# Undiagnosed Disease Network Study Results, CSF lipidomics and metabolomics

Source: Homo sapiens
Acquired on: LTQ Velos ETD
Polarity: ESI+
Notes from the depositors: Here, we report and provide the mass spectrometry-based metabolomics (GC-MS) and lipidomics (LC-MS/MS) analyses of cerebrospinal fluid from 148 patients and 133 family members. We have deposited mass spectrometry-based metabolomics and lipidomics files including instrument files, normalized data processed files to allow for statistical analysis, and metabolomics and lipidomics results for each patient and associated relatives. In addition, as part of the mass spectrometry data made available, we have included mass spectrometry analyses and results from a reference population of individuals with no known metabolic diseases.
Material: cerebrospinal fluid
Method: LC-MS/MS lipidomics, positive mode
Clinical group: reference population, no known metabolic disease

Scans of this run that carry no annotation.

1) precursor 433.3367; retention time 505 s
<peaks>
[205.125,132]
[206.108,110]
[223.140,999]
[372.341,45]
[373.309,129]
[400.323,199]
[401.312,605]
[414.355,95]
[415.372,141]
</peaks>

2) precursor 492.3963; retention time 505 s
<peaks>
[267.245,252]
[419.297,341]
[433.373,471]
[434.365,689]
[435.440,606]
[457.208,334]
[473.331,266]
[474.474,300]
[475.382,999]
[476.330,324]
</peaks>

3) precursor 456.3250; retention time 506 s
<peaks>
[438.354,951]
[439.390,999]
</peaks>

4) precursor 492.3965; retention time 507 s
<peaks>
[337.184,200]
[432.137,451]
[433.165,279]
[447.354,466]
[450.358,208]
[457.184,246]
[473.575,376]
[474.448,999]
[475.359,761]
[483.496,368]
</peaks>

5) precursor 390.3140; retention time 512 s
<peaks>
[336.365,999]
[354.328,514]
[372.271,362]
</peaks>

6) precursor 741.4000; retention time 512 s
<peaks>
[170.057,283]
[219.175,775]
[220.178,518]
[303.167,299]
[304.170,129]
[521.335,491]
[522.338,999]
[523.341,194]
[627.287,226]
[683.349,721]
</peaks>

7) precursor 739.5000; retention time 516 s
<peaks>
[170.056,26]
[219.175,105]
[303.167,30]
[388.224,6]
[521.335,133]
[721.492,7]
[739.502,999]
</peaks>

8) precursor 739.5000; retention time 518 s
<peaks>
[219.106,315]
[303.088,153]
[521.307,999]
[522.310,178]
[721.379,82]
</peaks>

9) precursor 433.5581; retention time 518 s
<peaks>
[114.067,43]
[133.083,999]
</peaks>

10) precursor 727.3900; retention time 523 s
<peaks>
[427.114,271]
[597.298,147]
[653.398,108]
[667.489,176]
[669.357,999]
[671.372,336]
[683.763,97]
[695.776,115]
[709.430,337]
[710.457,159]
</peaks>

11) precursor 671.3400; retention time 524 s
<peaks>
[181.027,268]
[363.173,478]
[369.184,675]
[370.187,943]
[371.190,347]
[558.212,568]
[559.215,359]
[614.275,999]
[615.277,781]
[671.340,439]
</peaks>

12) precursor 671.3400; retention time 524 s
<peaks>
[370.229,52]
[558.302,49]
[593.408,51]
[613.657,197]
[614.400,999]
[615.241,361]
</peaks>

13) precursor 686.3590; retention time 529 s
<peaks>
[459.410,87]
[477.508,130]
[496.355,204]
[627.509,93]
[629.363,88]
[630.375,150]
[641.554,125]
[666.747,90]
[668.564,311]
[669.506,999]
</peaks>

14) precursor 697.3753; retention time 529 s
<peaks>
[331.133,67]
[338.238,759]
[369.185,235]
[387.192,96]
[398.259,999]
[543.189,84]
[583.255,63]
[585.239,97]
[599.261,107]
[641.303,239]
</peaks>

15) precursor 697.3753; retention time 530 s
<peaks>
[398.215,414]
[609.380,91]
[637.476,999]
[639.363,550]
[641.290,718]
[655.369,514]
[665.454,73]
[678.676,67]
[679.492,345]
[680.513,133]
</peaks>

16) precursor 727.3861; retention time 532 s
<peaks>
[521.209,89]
[565.691,75]
[615.384,130]
[639.339,81]
[641.601,74]
[667.741,154]
[669.407,999]
[683.503,100]
[691.446,81]
[709.314,206]
</peaks>

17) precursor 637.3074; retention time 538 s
<peaks>
[337.025,70]
[353.189,76]
[393.088,167]
[469.119,45]
[525.181,389]
[581.244,999]
[637.299,109]
</peaks>

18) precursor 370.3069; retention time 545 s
<peaks>
[106.143,323]
[146.099,614]
[282.118,385]
[309.306,273]
[310.270,940]
[311.134,361]
[338.312,415]
[352.232,718]
[353.219,999]
[355.174,374]
</peaks>

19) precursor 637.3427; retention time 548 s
<peaks>
[165.032,141]
[241.063,76]
[297.126,120]
[353.189,999]
[393.088,42]
[525.158,47]
[525.224,236]
[581.286,927]
[637.345,988]
</peaks>

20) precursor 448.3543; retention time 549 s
<peaks>
[162.111,78]
[163.117,430]
[164.121,258]
[205.106,630]
[206.111,999]
[207.116,423]
[223.139,297]
[224.143,341]
[387.328,91]
[388.336,225]
</peaks>

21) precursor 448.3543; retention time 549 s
<peaks>
[141.139,310]
[206.069,184]
[223.124,877]
[224.109,787]
[290.209,265]
[388.392,233]
[415.288,393]
[416.311,999]
[429.402,187]
[430.359,330]
</peaks>

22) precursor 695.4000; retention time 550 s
<peaks>
[353.188,49]
[581.280,159]
[637.343,999]
[695.396,653]
</peaks>

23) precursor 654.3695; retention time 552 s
<peaks>
[436.141,48]
[598.380,53]
[636.416,59]
[637.366,999]
</peaks>

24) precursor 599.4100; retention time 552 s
<peaks>
[219.175,952]
[220.178,999]
[221.181,395]
[543.191,92]
</peaks>

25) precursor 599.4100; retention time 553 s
<peaks>
[219.156,841]
[220.179,999]
[221.143,371]
[525.384,60]
[526.293,91]
[543.169,44]
[580.783,62]
[581.686,316]
[582.403,369]
</peaks>

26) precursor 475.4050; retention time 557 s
<peaks>
[131.112,253]
[132.096,236]
[146.112,468]
[205.149,999]
[237.176,146]
[397.338,55]
[443.380,71]
</peaks>

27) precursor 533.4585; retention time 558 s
<peaks>
[146.112,523]
[192.165,339]
[205.149,999]
[268.228,383]
[397.324,686]
[515.523,443]
</peaks>

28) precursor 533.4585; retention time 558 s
<peaks>
[473.243,48]
[475.350,999]
[515.427,123]
[516.335,42]
</peaks>

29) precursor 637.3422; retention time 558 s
<peaks>
[165.032,155]
[297.126,145]
[337.025,80]
[353.189,999]
[393.088,232]
[525.176,427]
[525.243,88]
[581.233,973]
[581.306,354]
[637.350,824]
</peaks>

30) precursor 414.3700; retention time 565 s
<peaks>
[98.975,128]
[159.008,372]
[175.046,192]
[295.195,103]
[301.142,109]
[304.261,108]
[344.980,138]
[354.232,999]
[355.236,233]
[357.149,156]
</peaks>

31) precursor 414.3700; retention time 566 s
<peaks>
[278.301,152]
[327.183,87]
[354.257,999]
[355.236,325]
[356.234,70]
[357.205,107]
[379.225,66]
[396.312,315]
[397.216,643]
[405.856,71]
</peaks>

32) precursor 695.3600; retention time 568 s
<peaks>
[184.074,483]
[185.077,91]
[637.306,999]
</peaks>

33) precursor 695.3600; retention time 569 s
<peaks>
[184.004,999]
[414.291,158]
[621.384,115]
[634.691,154]
[635.613,171]
[637.340,288]
[651.159,119]
[657.107,118]
[663.433,115]
[677.264,418]
</peaks>

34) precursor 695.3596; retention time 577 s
<peaks>
[184.042,999]
[613.359,246]
[627.030,328]
[635.342,696]
[651.350,264]
[657.042,300]
[659.448,360]
[663.278,321]
[677.278,970]
[678.130,263]
</peaks>

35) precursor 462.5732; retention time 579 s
<peaks>
[143.093,332]
[145.060,834]
[429.655,87]
[444.718,168]
[445.529,999]
</peaks>

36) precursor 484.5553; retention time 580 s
<peaks>
[467.324,999]
</peaks>

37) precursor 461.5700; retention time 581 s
<peaks>
[143.081,329]
[145.069,767]
[223.096,83]
[428.481,58]
[429.504,683]
[443.671,174]
[444.522,999]
</peaks>

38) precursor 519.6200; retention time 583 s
<peaks>
[461.564,999]
[501.445,88]
[513.554,179]
</peaks>

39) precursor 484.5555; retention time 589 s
<peaks>
[185.153,242]
[335.366,433]
[417.651,409]
[419.682,288]
[424.166,388]
[425.282,643]
[451.667,299]
[453.522,294]
[466.325,417]
[467.399,999]
</peaks>

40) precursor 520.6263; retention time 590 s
<peaks>
[170.106,139]
[461.242,296]
[462.371,502]
[463.497,999]
[485.320,149]
[489.382,566]
[490.317,127]
[503.407,516]
[504.347,452]
[512.580,136]
</peaks>

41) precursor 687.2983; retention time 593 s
<peaks>
[198.993,256]
[331.088,288]
[387.151,760]
[388.154,106]
[519.113,167]
[575.176,830]
[576.179,162]
[631.239,999]
[632.243,233]
[687.302,227]
</peaks>

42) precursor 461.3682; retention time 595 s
<peaks>
[162.111,192]
[163.095,45]
[163.117,663]
[191.112,84]
[204.100,56]
[205.106,999]
[206.112,966]
[223.139,654]
[400.342,59]
[401.348,223]
</peaks>

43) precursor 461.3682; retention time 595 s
<peaks>
[205.184,212]
[206.140,164]
[223.182,999]
[400.435,75]
[401.367,174]
[428.446,290]
[429.368,691]
[442.425,118]
[443.392,174]
</peaks>

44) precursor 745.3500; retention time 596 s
<peaks>
[95.903,66]
[98.095,73]
[135.082,73]
[184.073,122]
[387.152,99]
[575.168,104]
[631.237,701]
[687.301,999]
[724.263,71]
[745.350,219]
</peaks>

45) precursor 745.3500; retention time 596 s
<peaks>
[687.357,999]
[727.599,101]
[728.638,79]
</peaks>

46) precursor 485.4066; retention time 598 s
<peaks>
[125.094,460]
[167.082,98]
[185.115,999]
</peaks>

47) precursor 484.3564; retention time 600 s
<peaks>
[483.606,138]
[484.409,999]
</peaks>

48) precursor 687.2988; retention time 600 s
<peaks>
[198.993,196]
[331.087,229]
[387.150,647]
[519.112,142]
[575.175,753]
[631.237,999]
[687.300,232]
</peaks>

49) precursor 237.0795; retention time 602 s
<peaks>
[109.097,134]
[137.087,57]
[152.198,78]
[177.110,57]
[179.156,264]
[191.167,169]
[193.219,53]
[201.209,167]
[205.198,62]
[219.150,999]
</peaks>

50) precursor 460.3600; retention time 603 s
<peaks>
[161.105,71]
[162.111,510]
[190.106,78]
[191.090,44]
[204.100,413]
[205.106,999]
[222.132,671]
[400.341,229]
</peaks>

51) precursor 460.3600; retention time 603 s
<peaks>
[204.088,126]
[205.083,229]
[222.095,999]
[400.323,195]
[427.321,139]
[428.296,753]
[441.325,66]
[442.310,217]
</peaks>

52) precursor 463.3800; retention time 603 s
<peaks>
[163.117,534]
[164.121,364]
[205.106,517]
[206.110,999]
[207.115,856]
[208.118,300]
[223.139,472]
[224.143,848]
[225.146,358]
[403.355,405]
</peaks>

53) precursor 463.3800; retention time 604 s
<peaks>
[206.110,309]
[223.149,611]
[224.134,999]
[225.109,433]
[429.418,233]
[430.374,798]
[431.338,796]
[443.377,237]
[444.385,431]
[445.387,267]
</peaks>

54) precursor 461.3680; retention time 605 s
<peaks>
[162.111,137]
[163.117,434]
[164.121,196]
[205.106,700]
[206.111,999]
[207.116,392]
[223.139,340]
[224.143,284]
[401.347,92]
[402.351,205]
</peaks>

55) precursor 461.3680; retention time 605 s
<peaks>
[205.137,217]
[206.155,259]
[223.135,999]
[224.140,648]
[401.387,144]
[402.382,190]
[429.415,623]
[430.380,729]
[443.412,307]
[444.402,187]
</peaks>

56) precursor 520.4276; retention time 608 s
<peaks>
[128.918,455]
[133.087,683]
[158.092,439]
[167.000,448]
[228.865,569]
[249.018,499]
[310.892,484]
[461.305,999]
[465.165,515]
[491.367,531]
</peaks>

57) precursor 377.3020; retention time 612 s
<peaks>
[85.055,999]
[86.058,195]
[87.113,140]
[92.049,542]
[102.023,178]
[132.013,733]
[135.060,178]
[195.089,78]
[359.280,319]
[360.276,279]
</peaks>

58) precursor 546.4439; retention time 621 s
<peaks>
[469.354,52]
[486.286,101]
[487.172,65]
[488.468,155]
[510.744,46]
[511.465,104]
[514.408,82]
[528.485,189]
[529.380,999]
</peaks>

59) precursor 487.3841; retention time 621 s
<peaks>
[162.111,298]
[163.117,338]
[190.106,47]
[204.100,114]
[205.106,999]
[206.112,532]
[222.133,191]
[223.139,366]
[426.358,141]
[427.363,337]
</peaks>

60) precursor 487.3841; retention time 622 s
<peaks>
[205.107,263]
[222.123,445]
[223.122,422]
[426.394,174]
[427.391,588]
[431.262,180]
[454.404,253]
[455.393,999]
[468.403,113]
[469.369,281]
</peaks>

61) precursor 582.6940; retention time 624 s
<peaks>
[523.618,142]
[524.710,999]
[526.214,65]
[564.459,67]
[565.421,111]
</peaks>

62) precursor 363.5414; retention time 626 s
<peaks>
[90.126,999]
[109.851,208]
[128.958,210]
[346.331,330]
[346.413,288]
[346.430,421]
</peaks>

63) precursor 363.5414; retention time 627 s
<peaks>
[99.132,691]
[149.076,432]
[178.944,409]
[247.091,886]
[279.212,417]
[303.316,453]
[304.996,979]
[306.248,540]
[307.208,999]
[347.817,652]
</peaks>

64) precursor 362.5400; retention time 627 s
<peaks>
[90.127,418]
[98.978,146]
[130.914,132]
[152.152,119]
[250.063,348]
[271.898,136]
[280.204,148]
[306.125,999]
</peaks>

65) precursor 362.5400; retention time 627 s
<peaks>
[122.071,46]
[151.188,99]
[281.132,80]
[300.362,49]
[302.293,86]
[303.242,46]
[305.125,178]
[306.125,999]
[326.151,58]
[330.266,55]
</peaks>

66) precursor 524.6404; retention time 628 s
<peaks>
[132.096,198]
[132.118,145]
[146.112,328]
[192.140,999]
[224.166,89]
</peaks>

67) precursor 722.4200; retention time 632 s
<peaks>
[213.126,64]
[532.281,190]
[533.283,25]
[722.417,999]
</peaks>

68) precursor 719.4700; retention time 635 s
<peaks>
[135.081,61]
[191.144,433]
[192.147,323]
[193.150,66]
[551.176,127]
[607.239,999]
[663.302,226]
</peaks>

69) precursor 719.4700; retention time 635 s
<peaks>
[607.289,69]
[645.308,55]
[646.425,182]
[663.355,795]
[663.959,40]
[701.299,90]
[702.487,999]
</peaks>

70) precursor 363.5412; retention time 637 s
<peaks>
[90.126,999]
[114.885,467]
[318.044,471]
[345.331,574]
</peaks>

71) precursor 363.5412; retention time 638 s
<peaks>
[302.702,86]
[335.332,54]
[345.395,999]
[347.224,111]
</peaks>

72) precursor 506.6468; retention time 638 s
<peaks>
[127.830,160]
[173.951,529]
[205.105,432]
[206.112,165]
[235.299,201]
[240.937,328]
[343.013,228]
[401.980,170]
[424.988,233]
[488.949,999]
</peaks>

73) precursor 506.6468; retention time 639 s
<peaks>
[357.170,130]
[408.264,152]
[446.261,203]
[447.241,294]
[471.294,123]
[487.463,132]
[488.404,512]
[489.483,451]
[497.792,999]
[498.507,87]
</peaks>

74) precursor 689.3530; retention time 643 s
<peaks>
[521.166,243]
[577.228,999]
[633.291,120]
</peaks>

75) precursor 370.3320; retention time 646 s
<peaks>
[132.123,485]
[310.304,262]
[338.297,999]
</peaks>

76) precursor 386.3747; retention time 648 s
<peaks>
[108.144,163]
[196.968,159]
[255.101,272]
[326.214,237]
[327.163,187]
[331.238,456]
[351.079,154]
[354.284,174]
[368.380,370]
[369.227,999]
</peaks>

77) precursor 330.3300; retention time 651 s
<peaks>
[311.377,77]
[312.337,696]
[313.305,999]
</peaks>

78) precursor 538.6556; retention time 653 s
<peaks>
[132.096,397]
[132.118,226]
[146.112,483]
[206.155,999]
[238.182,118]
</peaks>

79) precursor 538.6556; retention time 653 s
<peaks>
[506.061,106]
[506.697,999]
</peaks>

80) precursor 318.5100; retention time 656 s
<peaks>
[124.166,369]
[127.160,999]
[175.154,722]
[206.259,116]
[270.326,165]
</peaks>

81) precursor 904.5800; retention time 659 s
<peaks>
[585.600,58]
[677.075,92]
[799.950,45]
[800.629,109]
[819.469,51]
[846.421,47]
[856.629,111]
[886.739,85]
[887.709,999]
</peaks>

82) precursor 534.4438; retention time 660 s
<peaks>
[449.490,339]
[459.788,360]
[474.553,473]
[476.332,718]
[488.720,352]
[489.772,437]
[499.247,400]
[501.476,503]
[516.433,880]
[517.281,999]
</peaks>

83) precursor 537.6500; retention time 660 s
<peaks>
[131.090,123]
[131.112,118]
[132.096,439]
[132.118,246]
[145.106,139]
[146.112,573]
[205.149,323]
[206.155,999]
[238.182,117]
</peaks>

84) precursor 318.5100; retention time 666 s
<peaks>
[142.134,369]
[169.122,999]
[204.213,267]
[254.791,332]
[270.877,440]
[277.759,530]
[297.691,213]
[300.348,539]
[301.308,445]
[315.659,320]
</peaks>

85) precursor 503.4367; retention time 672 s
<peaks>
[131.112,292]
[132.096,222]
[146.112,432]
[205.149,999]
[237.175,139]
[425.369,42]
[471.411,63]
</peaks>

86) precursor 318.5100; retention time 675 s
<peaks>
[76.871,227]
[157.181,573]
[191.234,999]
[208.247,187]
[274.191,191]
[275.165,194]
[298.902,342]
[300.173,215]
</peaks>

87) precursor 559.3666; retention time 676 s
<peaks>
[275.967,155]
[351.289,113]
[371.020,118]
[471.191,104]
[499.350,130]
[500.372,134]
[501.297,173]
[503.333,367]
[541.275,999]
[542.555,457]
</peaks>

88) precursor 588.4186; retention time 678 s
<peaks>
[501.370,808]
[503.269,235]
[507.253,215]
[527.552,233]
[529.321,264]
[530.206,263]
[531.361,188]
[569.452,440]
[570.461,999]
[571.365,856]
</peaks>

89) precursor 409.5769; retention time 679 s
<peaks>
[110.094,356]
[347.658,42]
[378.211,999]
</peaks>

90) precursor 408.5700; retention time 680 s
<peaks>
[108.143,500]
[109.102,999]
</peaks>

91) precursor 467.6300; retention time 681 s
<peaks>
[163.127,241]
[306.088,999]
[365.257,135]
[379.252,130]
[407.073,343]
[408.181,289]
[409.134,147]
[449.242,627]
[450.236,240]
[451.387,118]
</peaks>

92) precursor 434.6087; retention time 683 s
<peaks>
[134.134,999]
</peaks>

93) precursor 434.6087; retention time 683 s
<peaks>
[134.111,999]
[415.672,92]
</peaks>

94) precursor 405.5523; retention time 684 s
<peaks>
[105.057,999]
[387.410,132]
</peaks>

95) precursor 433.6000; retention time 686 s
<peaks>
[133.128,347]
[134.134,999]
</peaks>

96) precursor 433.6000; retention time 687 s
<peaks>
[133.105,345]
[134.109,999]
[414.706,87]
</peaks>

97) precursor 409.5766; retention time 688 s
<peaks>
[109.104,550]
[110.092,67]
[349.551,82]
[350.566,53]
[377.521,999]
[378.524,648]
[391.586,41]
</peaks>

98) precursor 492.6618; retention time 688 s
<peaks>
[210.130,119]
[227.123,76]
[368.377,100]
[396.295,999]
[397.372,114]
[460.463,81]
[461.361,236]
[474.313,77]
[475.216,154]
[476.332,293]
</peaks>

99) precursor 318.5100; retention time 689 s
<peaks>
[94.110,179]
[127.060,999]
[150.161,186]
[155.177,126]
[205.159,131]
[258.939,91]
[274.092,120]
[286.267,90]
[300.252,164]
[301.191,393]
</peaks>

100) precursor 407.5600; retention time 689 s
<peaks>
[105.077,131]
[107.090,202]
[108.096,919]
[109.102,999]
</peaks>
